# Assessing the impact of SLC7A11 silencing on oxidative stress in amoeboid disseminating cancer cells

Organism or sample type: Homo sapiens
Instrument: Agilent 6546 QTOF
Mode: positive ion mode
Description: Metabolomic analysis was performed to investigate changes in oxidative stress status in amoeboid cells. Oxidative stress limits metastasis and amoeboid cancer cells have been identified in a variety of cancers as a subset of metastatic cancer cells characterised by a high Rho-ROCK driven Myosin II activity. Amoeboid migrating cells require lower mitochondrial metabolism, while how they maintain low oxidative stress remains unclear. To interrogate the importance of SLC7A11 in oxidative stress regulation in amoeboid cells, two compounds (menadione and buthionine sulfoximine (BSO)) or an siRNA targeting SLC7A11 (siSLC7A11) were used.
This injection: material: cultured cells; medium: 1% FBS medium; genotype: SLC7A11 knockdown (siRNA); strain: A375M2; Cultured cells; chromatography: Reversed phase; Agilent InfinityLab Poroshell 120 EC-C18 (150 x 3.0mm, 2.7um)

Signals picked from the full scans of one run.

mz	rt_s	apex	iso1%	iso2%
532.436	8	1.5e5	35	9
515.410	8	6.2e4	27	-
576.462	8	4.1e4	37	-
604.494	8	2.5e4	-	-
553.366	10	2.8e5	-	-
555.369	10	4.3e4	34	7
198.939	11	8.4e4	15	15
140.916	11	4.6e4	-	-
344.873	11	3.3e4	-	-
339.372	11	3.1e4	24	-
128.019	11	2.6e4	17	12
143.996	12	3.8e4	-	-
110.008	12	2.9e4	-	-
136.930	14	2.6e4	-	-
126.127	16	3.0e4	9	-
126.936	16	2.8e4	-	-
298.869	18	4.3e4	-	-
102.925	21	4.6e4	-	-
236.899	21	4.4e4	-	-
116.941	21	3.7e4	-	-
117.930	21	3.0e4	-	-
214.917	25	2.2e5	-	-
428.827	25	4.4e4	-	-
124.086	25	3.4e4	12	-
531.405	32	2.6e4	37	-
176.970	38	3.8e5	2	-
742.806	38	3.1e4	-	-
352.933	40	6.1e4	4	5
158.968	40	2.9e4	-	-
552.855	41	4.0e4	7	6
176.979	41	3.1e4	-	-
566.843	42	1.0e5	-	-
376.892	42	4.1e4	6	-
550.872	44	3.4e4	-	-
158.960	46	3.5e5	-	-
198.952	46	1.3e5	2	-
140.949	48	4.6e4	-	-
372.869	52	2.8e4	-	-
374.908	53	5.1e4	-	-
390.880	58	1.7e5	-	-
922.004	69	3.2e4	26	-
121.050	73	4.3e4	8	-
588.823	74	2.8e4	-	-
220.934	77	3.6e4	-	-
412.860	89	4.2e4	-	-
196.907	104	1.6e5	2	-
118.920	126	1.1e5	-	-
218.939	127	2.5e4	-	-
236.899	150	4.3e4	-	-
428.827	153	3.8e4	-	-
239.966	166	6.8e4	19	18
396.873	166	2.9e4	-	-
146.164	167	9.5e4	9	-
198.940	168	1.5e5	-	-
180.929	169	1.0e5	14	3
102.942	170	4.9e4	-	-
200.937	170	2.5e4	-	-
266.914	171	6.3e4	-	-
110.958	171	5.4e4	-	-
199.940	171	2.6e4	-	-
110.008	172	8.4e4	15	17
182.962	172	6.8e4	-	-
129.138	175	7.7e5	8	-
112.112	175	6.0e5	8	-
203.222	175	2.6e5	14	-
406.947	175	2.9e4	-	-
264.898	177	2.5e4	-	-
226.950	178	1.3e5	5	2
286.880	178	4.3e4	-	-
430.912	178	4.0e4	-	-
362.925	178	3.2e4	-	-
770.847	178	3.2e4	13	-
702.860	178	3.1e4	14	-
354.867	178	2.8e4	-	-
490.841	178	2.8e4	-	-
838.834	178	2.7e4	17	8
242.924	178	2.6e4	-	-
634.872	178	2.4e4	-	-
186.911	180	7.3e4	-	-
254.898	180	3.5e4	-	-
164.929	181	7.4e4	-	-
280.091	192	1.6e5	14	-
221.018	192	7.4e4	8	-
537.193	192	4.2e4	22	-
164.929	192	4.1e4	-	-
258.109	193	6.9e5	10	2
184.072	193	1.4e5	8	-
124.999	193	9.0e4	3	1
166.062	193	3.9e4	8	-
104.106	194	5.8e5	5	-
214.005	195	7.8e4	6	3
192.023	196	3.3e4	7	-
118.086	198	7.2e4	7	-
137.070	200	7.3e5	8	1
162.112	201	7.5e5	8	1
103.038	201	1.2e5	5	-
102.091	201	9.8e4	7	-
354.076	202	3.4e4	14	-
122.071	203	2.2e5	8	-
144.047	203	8.1e4	7	6
332.094	203	5.9e4	15	-
508.001	204	1.3e5	11	4
529.982	205	1.4e5	14	5
551.964	205	9.3e4	15	5
573.946	206	5.7e4	15	-
595.928	206	2.7e4	16	-
114.066	207	4.4e4	6	-
132.076	208	8.9e5	5	-
154.058	208	5.7e4	-	-
136.047	208	4.7e4	8	5
176.040	208	2.5e4	-	-
116.070	209	2.6e4	-	-
271.212	210	4.2e5	15	1
146.117	210	7.4e4	11	-
254.185	211	1.7e5	15	2
197.127	211	9.2e4	14	-
112.112	211	5.0e4	10	-
471.999	211	2.7e4	12	-
183.112	211	2.7e4	15	-
200.138	211	2.7e4	12	-
664.113	212	2.0e5	26	7
328.269	212	1.7e5	23	2
136.061	212	7.5e4	-	-
564.048	212	6.0e4	23	5
428.035	212	5.0e4	13	-
450.017	212	5.0e4	17	-
484.274	212	4.8e4	23	-
129.138	212	4.8e4	10	-
112.050	212	4.6e4	-	-
346.040	212	4.0e4	-	-
348.069	212	3.6e4	11	-
369.248	212	3.4e4	-	-
567.958	212	2.6e4	18	8
542.066	212	2.6e4	23	-
396.259	213	2.9e5	24	3
686.095	213	9.9e4	26	7
453.316	213	7.9e4	33	4
123.055	213	5.4e4	-	-
586.029	213	5.2e4	24	7
340.269	213	4.9e4	17	-
160.132	213	4.4e4	9	-
619.164	213	3.6e4	22	-
641.146	213	3.1e4	20	15
708.077	213	3.0e4	27	-
272.159	213	2.6e4	23	-
204.122	214	5.3e5	10	2
144.101	214	9.9e4	8	-
145.049	214	6.9e4	9	-
283.211	214	6.8e4	15	-
465.316	214	4.1e4	25	-
152.070	218	2.7e5	10	1
134.059	218	1.8e5	10	-
124.075	218	8.3e4	8	-
241.153	218	4.4e4	15	-
164.929	218	3.0e4	-	-
170.080	219	3.4e4	15	-
242.916	220	3.9e4	-	-
300.165	222	1.7e5	17	3
195.112	222	2.5e4	17	-
258.109	228	8.0e4	12	3
184.072	228	3.4e4	7	-
236.899	236	3.4e4	-	-
118.920	237	5.0e4	-	-
330.928	248	4.4e4	8	-
220.934	248	4.4e4	-	-
154.964	249	9.4e4	5	-
270.975	249	6.5e4	-	-
110.975	249	5.9e4	-	-
198.036	249	5.8e4	-	-
123.055	249	4.2e4	-	-
152.070	250	2.4e5	11	-
134.059	250	1.2e5	9	-
133.031	250	1.2e5	5	5
150.057	250	1.1e5	6	7
104.052	250	9.3e4	-	-
215.015	250	8.4e4	8	61
198.952	250	7.4e4	-	-
204.122	250	7.1e4	11	-
102.054	250	5.3e4	-	-
124.075	250	4.8e4	-	-
170.080	250	4.2e4	11	-
346.991	250	4.1e4	-	-
169.096	250	4.0e4	12	-
406.943	250	3.5e4	9	12
236.997	250	2.8e4	-	-
300.165	251	5.3e5	15	2
130.049	251	8.7e4	6	-
195.112	251	6.2e4	10	-
241.154	251	3.7e4	14	-
284.006	251	3.4e4	-	-
481.041	251	2.7e4	-	-
273.050	252	2.0e5	11	7
251.068	252	1.8e5	13	5
295.032	252	1.3e5	13	7
152.037	252	5.4e4	10	-
464.978	252	5.2e4	14	8
418.057	252	2.6e4	-	-
289.015	253	9.7e4	10	7
348.121	253	3.5e4	15	8
201.086	254	6.7e4	12	-
